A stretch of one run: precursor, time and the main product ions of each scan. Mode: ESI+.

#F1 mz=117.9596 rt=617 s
58.0649 (100), 59.0727 (65)

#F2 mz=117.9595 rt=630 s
58.0653 (100), 59.0732 (65), 95.0495 (4)

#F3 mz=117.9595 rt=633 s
58.0649 (100), 59.0728 (62), 95.0489 (4)

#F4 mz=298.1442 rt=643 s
64.8841 (3), 67.0545 (4), 98.0605 (17), 131.0495 (7), 141.0701 (5), 145.0658 (5), 158.0736 (50), 159.0815 (47), 173.0974 (100), 186.0688 (6), 201.0925 (26)

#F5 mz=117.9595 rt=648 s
58.0649 (100), 59.0727 (65)

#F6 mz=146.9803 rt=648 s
64.9271 (100), 79.0541 (7), 91.0541 (4), 105.9537 (12), 123.9644 (7)

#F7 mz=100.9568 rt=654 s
58.0290 (10), 59.0606 (100), 60.0446 (29), 79.0835 (3)

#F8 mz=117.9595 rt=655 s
58.0649 (100), 59.0728 (65)

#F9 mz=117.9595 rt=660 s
58.0649 (100), 59.0727 (63), 76.9327 (3)

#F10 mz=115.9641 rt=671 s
58.0649 (100), 59.0727 (64), 76.9327 (3)

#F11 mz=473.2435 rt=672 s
84.0810 (27), 88.9860 (5), 96.8749 (4), 107.1175 (5), 150.0559 (100), 161.0605 (7), 164.0716 (39), 233.1305 (24)

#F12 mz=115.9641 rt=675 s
58.0649 (100), 59.0727 (62)

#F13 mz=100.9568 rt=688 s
55.0543 (4), 58.0290 (6), 59.0606 (100), 60.0446 (28)

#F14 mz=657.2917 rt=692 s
94.9601 (5), 241.1334 (9), 253.1336 (70), 293.0929 (7), 321.0875 (11), 339.1331 (13), 367.1302 (14), 398.9418 (6), 400.1659 (12), 446.1729 (20), 505.2231 (29), 518.1989 (7), 533.2184 (96), 535.2321 (10), 551.2493 (6), 561.2134 (43), 579.2599 (100), 607.2577 (87)

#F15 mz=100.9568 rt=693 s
58.0285 (5), 59.0601 (100), 60.0441 (32)

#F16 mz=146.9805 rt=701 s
64.9275 (100), 79.0545 (5), 105.9544 (12), 123.9650 (7)

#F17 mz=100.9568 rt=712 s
58.0287 (6), 59.0602 (100), 60.0442 (25)

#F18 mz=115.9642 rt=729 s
58.0649 (100), 59.0727 (64)

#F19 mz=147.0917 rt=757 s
64.9270 (100), 105.9535 (12), 123.9641 (7), 147.0916 (11)

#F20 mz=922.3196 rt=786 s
536.1279 (58), 537.1356 (39), 538.1046 (17), 553.1328 (19), 613.1874 (32), 614.1962 (39), 625.1517 (37), 626.1946 (59), 636.1769 (28), 637.1879 (100), 639.1677 (19), 653.1464 (53), 654.1903 (65), 665.1810 (17), 682.1857 (64), 762.2470 (24), 821.2620 (51), 922.3206 (46)

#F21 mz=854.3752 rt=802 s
95.0849 (4), 454.1768 (7), 472.1868 (4), 501.2298 (5), 503.2455 (3), 513.2308 (3), 519.2347 (5), 529.2202 (5), 531.2374 (8), 534.2247 (6), 547.2328 (100), 557.2184 (10), 575.2278 (39), 576.2358 (3), 577.5183 (12), 589.2470 (4), 607.2540 (95), 608.2639 (10)

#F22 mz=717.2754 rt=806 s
429.1960 (8), 442.1641 (5), 483.1767 (12), 527.1651 (30), 528.1667 (18), 529.2229 (7), 539.2009 (19), 540.2032 (43), 557.2451 (20), 574.4952 (5), 585.2449 (100), 586.2475 (50), 615.2474 (6), 629.2320 (24), 630.2784 (26), 643.2499 (48), 658.2690 (21), 671.2473 (10)

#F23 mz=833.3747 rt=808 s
267.1485 (35), 283.0190 (7), 293.1650 (6), 454.1760 (8), 473.2361 (3), 519.2350 (3), 529.2313 (4), 531.2395 (4), 534.2241 (7), 547.2324 (71), 557.2148 (5), 565.2419 (12), 575.2275 (31), 593.2368 (17), 607.1420 (5), 607.2537 (100), 625.2614 (3), 801.3455 (9)

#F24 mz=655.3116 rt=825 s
463.2169 (21), 477.2332 (23), 520.2870 (11), 531.2476 (10), 559.2731 (44), 561.2904 (88), 563.2693 (50), 564.2773 (100), 577.2863 (17), 578.2949 (18), 580.2664 (30), 591.2740 (14), 593.3159 (36), 605.2818 (16), 608.2639 (20), 619.2974 (57), 637.3089 (23), 640.2904 (19)

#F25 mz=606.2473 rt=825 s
438.1476 (4), 441.1705 (6), 447.2163 (3), 473.1981 (62), 474.2048 (15), 475.2136 (9), 501.2305 (4), 505.2254 (7), 506.2348 (5), 531.2030 (5), 533.2197 (17), 546.2269 (9), 547.2349 (100), 563.2255 (5), 591.2249 (3), 606.2489 (13)

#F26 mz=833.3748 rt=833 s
239.1537 (7), 267.1490 (88), 267.1796 (8), 283.0191 (30), 285.1603 (8), 293.1641 (12), 327.0954 (6), 519.2338 (5), 534.2284 (7), 547.2344 (82), 565.2438 (16), 575.2293 (13), 593.2391 (6), 597.2693 (9), 607.2550 (100), 607.3586 (8), 625.2653 (18), 833.3663 (9)

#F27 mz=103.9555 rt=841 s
58.0650 (43), 60.0806 (58), 62.9289 (100), 98.1310 (6)

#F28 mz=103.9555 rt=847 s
58.0654 (38), 60.0810 (47), 60.9578 (7), 62.9293 (100)

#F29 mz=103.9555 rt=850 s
58.0653 (34), 60.0809 (55), 62.9292 (100)

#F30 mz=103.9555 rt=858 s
58.0649 (40), 60.0805 (52), 62.9288 (100), 91.9239 (5)

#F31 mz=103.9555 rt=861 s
58.0653 (33), 60.0810 (59), 62.9292 (100)

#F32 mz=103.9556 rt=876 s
58.0650 (35), 60.0807 (63), 62.9289 (100), 92.9042 (5)

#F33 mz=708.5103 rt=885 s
98.9882 (3), 187.8063 (3), 201.0706 (3), 383.1460 (5), 439.2109 (28), 495.2737 (100), 538.2130 (4), 551.3372 (39), 607.3986 (10), 708.5067 (5)

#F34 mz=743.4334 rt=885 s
83.0864 (9), 91.0552 (9), 93.0710 (22), 95.0867 (36), 97.1023 (9), 107.0869 (14), 109.1025 (18), 121.1027 (16), 123.1184 (9), 135.1187 (14), 147.1184 (9), 149.1344 (10), 195.0059 (44), 247.1342 (15), 335.2632 (9), 465.2175 (100), 519.3014 (99), 600.5167 (34)

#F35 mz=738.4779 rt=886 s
91.0560 (35), 93.0717 (67), 95.0873 (63), 105.0719 (28), 107.0877 (29), 109.1034 (31), 119.0880 (23), 121.1036 (30), 133.1039 (20), 147.1199 (57), 161.1359 (24), 171.1207 (43), 189.1316 (20), 207.1429 (30), 281.1818 (51), 335.2657 (100), 541.4012 (34), 549.5001 (28)

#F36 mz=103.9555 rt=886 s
58.0649 (44), 60.0806 (74), 62.9288 (100)

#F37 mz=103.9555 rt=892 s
58.0653 (48), 60.0810 (83), 62.9292 (100), 94.0263 (5)

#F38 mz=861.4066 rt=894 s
239.1530 (5), 267.1488 (38), 293.1653 (6), 355.1272 (5), 473.2414 (5), 547.2375 (6), 565.2777 (7), 575.2646 (100), 576.2516 (11), 593.2729 (13), 603.2599 (10), 620.2939 (5), 635.2849 (21), 635.4669 (4), 653.2960 (8), 801.3831 (4), 829.3771 (4), 861.3968 (4)

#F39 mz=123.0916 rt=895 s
53.0386 (1), 55.0540 (6), 65.0384 (2), 67.0414 (5), 67.0541 (4), 79.0541 (6), 80.0492 (3), 80.0573 (6), 81.0696 (7), 82.0649 (30), 106.0652 (1), 107.0685 (1), 108.0680 (2), 108.0758 (1), 123.0914 (100)

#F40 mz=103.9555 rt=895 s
56.0495 (5), 58.0649 (43), 60.0805 (80), 62.9288 (100)

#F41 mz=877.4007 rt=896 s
253.1356 (14), 267.1516 (34), 293.1676 (26), 473.2479 (56), 517.2292 (14), 527.2133 (29), 529.2277 (66), 555.2099 (13), 557.2607 (20), 563.2671 (15), 573.2485 (12), 587.2325 (11), 591.2643 (47), 601.2496 (100), 619.2593 (26), 623.2903 (23), 633.2759 (16), 651.2866 (22)

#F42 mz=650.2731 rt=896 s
434.2120 (37), 447.2188 (10), 461.1970 (9), 462.2427 (21), 463.2139 (11), 473.1989 (10), 474.2072 (19), 488.2217 (18), 489.1936 (59), 490.2045 (12), 491.2097 (30), 506.2306 (9), 516.2167 (35), 517.2245 (100), 535.1998 (10), 563.2668 (96), 573.2503 (12), 591.2617 (51)

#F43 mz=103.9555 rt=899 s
58.0653 (34), 60.0810 (88), 62.9292 (100)

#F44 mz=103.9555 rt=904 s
56.0494 (6), 58.0649 (37), 60.0805 (78), 62.9288 (100)

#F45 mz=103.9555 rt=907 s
58.0653 (45), 60.0809 (93), 62.9292 (100)

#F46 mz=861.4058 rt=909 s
239.1536 (9), 267.1484 (49), 293.1649 (15), 355.1278 (10), 473.2410 (12), 547.2379 (10), 565.2782 (13), 575.2642 (100), 576.2504 (29), 593.2741 (32), 603.2588 (11), 620.2958 (11), 621.2695 (7), 635.2849 (23), 653.2925 (9), 801.3843 (24), 829.3812 (14), 861.4019 (11)

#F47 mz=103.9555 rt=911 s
56.0493 (8), 58.0649 (44), 60.0806 (99), 62.9288 (100)

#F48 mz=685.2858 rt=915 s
410.2090 (7), 411.2163 (10), 425.2311 (8), 466.2349 (6), 510.2617 (25), 511.2681 (30), 512.2776 (100), 521.2542 (8), 525.2801 (13), 526.2900 (21), 537.2753 (7), 538.2574 (17), 539.2648 (22), 553.2785 (25), 554.2880 (31), 581.2742 (24), 598.2772 (10), 613.3014 (10)

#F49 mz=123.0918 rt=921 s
53.0384 (2), 55.0541 (5), 65.0384 (3), 67.0415 (5), 67.0540 (4), 79.0539 (6), 80.0492 (3), 80.0573 (5), 81.0696 (7), 82.0649 (29), 95.0491 (1), 95.0849 (1), 108.0680 (3), 108.0762 (2), 123.0914 (100)

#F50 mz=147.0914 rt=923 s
64.9270 (100), 105.9535 (13), 123.9641 (6), 147.0916 (10)

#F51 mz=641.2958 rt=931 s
318.1605 (4), 423.2185 (7), 424.2221 (18), 425.1975 (6), 439.2108 (7), 440.2207 (14), 453.2280 (4), 496.2460 (8), 497.2237 (8), 511.2699 (15), 512.2763 (9), 538.2546 (11), 540.2744 (8), 555.2966 (29), 565.2792 (6), 597.3086 (10), 598.2783 (26), 599.2857 (100)

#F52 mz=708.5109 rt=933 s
383.1466 (4), 439.2108 (26), 495.1894 (4), 495.2737 (100), 551.3375 (38), 607.3998 (7)

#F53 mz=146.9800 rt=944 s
64.9270 (100), 79.0540 (3), 105.9536 (13), 123.9642 (7)

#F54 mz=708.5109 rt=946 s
383.1484 (6), 439.2109 (27), 495.1890 (3), 495.2737 (100), 551.3372 (43), 607.4020 (7)

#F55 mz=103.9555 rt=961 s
58.0649 (33), 59.0726 (5), 60.0805 (100), 62.9288 (80)

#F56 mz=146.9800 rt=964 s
64.9270 (100), 79.0540 (4), 105.9536 (13), 123.9642 (6)

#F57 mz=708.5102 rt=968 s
383.1468 (4), 439.2106 (22), 495.1886 (3), 495.2737 (100), 551.3376 (39), 607.4011 (8)

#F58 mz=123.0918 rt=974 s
53.0383 (1), 55.0540 (5), 65.0383 (2), 67.0414 (5), 67.0539 (2), 79.0539 (4), 80.0491 (2), 80.0573 (5), 81.0696 (3), 82.0648 (30), 108.0679 (3), 108.0761 (2), 123.0914 (100)

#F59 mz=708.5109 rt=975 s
383.1474 (5), 439.2109 (26), 495.1883 (3), 495.2737 (100), 551.3375 (41), 607.4004 (9)

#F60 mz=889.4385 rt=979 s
293.1668 (7), 383.1597 (15), 473.2417 (12), 475.2108 (7), 476.2202 (11), 487.2112 (5), 517.1912 (5), 519.2393 (4), 529.2260 (6), 547.2515 (7), 575.2644 (100), 576.2713 (52), 592.2655 (5), 603.2581 (22), 621.3038 (12), 635.2848 (15), 829.4071 (8), 889.4400 (6)

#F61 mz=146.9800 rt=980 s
64.9269 (100), 79.0539 (4), 105.9535 (13), 123.9641 (6)

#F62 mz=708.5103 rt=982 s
383.1493 (4), 439.2136 (26), 495.1512 (3), 495.1893 (5), 495.2770 (100), 551.3407 (41), 607.4037 (7)

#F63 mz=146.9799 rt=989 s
64.9274 (100), 79.0544 (4), 105.9542 (12), 123.9649 (6)

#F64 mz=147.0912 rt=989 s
64.9270 (100), 79.0539 (4), 105.9535 (13), 123.9641 (6), 147.0916 (13)

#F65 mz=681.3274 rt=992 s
439.2038 (5), 440.2036 (13), 448.2645 (8), 493.2589 (38), 495.2657 (18), 496.2682 (43), 521.2913 (23), 547.2681 (5), 552.3308 (18), 565.2806 (32), 575.2645 (16), 576.2722 (4), 579.2952 (19), 593.3091 (19), 594.3190 (100), 621.3062 (9), 635.2901 (6), 681.3288 (5)

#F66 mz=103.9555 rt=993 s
58.0649 (22), 60.0806 (100), 62.9288 (59)

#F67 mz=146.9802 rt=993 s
64.9270 (100), 79.0539 (4), 105.9535 (8), 123.9641 (11)

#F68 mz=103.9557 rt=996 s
58.0649 (21), 59.0728 (7), 60.0806 (100), 62.9288 (53)

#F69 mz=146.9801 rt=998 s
64.9270 (100), 79.0540 (4), 105.9536 (8), 123.9642 (11)

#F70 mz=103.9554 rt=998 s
58.0650 (25), 60.0806 (100), 62.9288 (57), 67.9427 (5)

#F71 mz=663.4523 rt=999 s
327.0779 (4), 383.1408 (14), 439.2031 (47), 495.2652 (100), 551.3275 (13), 663.4597 (3)

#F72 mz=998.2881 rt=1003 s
149.0448 (35), 167.0555 (13), 221.0850 (8), 223.0639 (20), 225.0432 (22), 227.0225 (8), 239.0956 (7), 268.9785 (32), 281.0514 (35), 285.0101 (100), 299.0619 (70), 303.0205 (9), 324.9867 (12), 341.0177 (41), 342.9957 (6), 344.9756 (10), 355.0695 (100), 359.0280 (94)

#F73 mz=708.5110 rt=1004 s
262.2571 (4), 383.1472 (4), 439.2108 (26), 495.1890 (3), 495.2737 (100), 551.3375 (41), 607.4001 (7)

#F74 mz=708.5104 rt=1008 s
383.1474 (4), 439.2108 (24), 495.1884 (3), 495.2737 (100), 551.3375 (37), 607.4003 (6)

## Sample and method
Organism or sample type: Piper
MS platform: Orbitrap ID-X
Preparation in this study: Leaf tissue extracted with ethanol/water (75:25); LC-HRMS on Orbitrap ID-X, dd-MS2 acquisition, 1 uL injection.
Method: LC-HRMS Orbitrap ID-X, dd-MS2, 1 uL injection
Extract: ethanol/water 75:25
Material: leaf
Project: Piper Plants LC-HRMS Screening
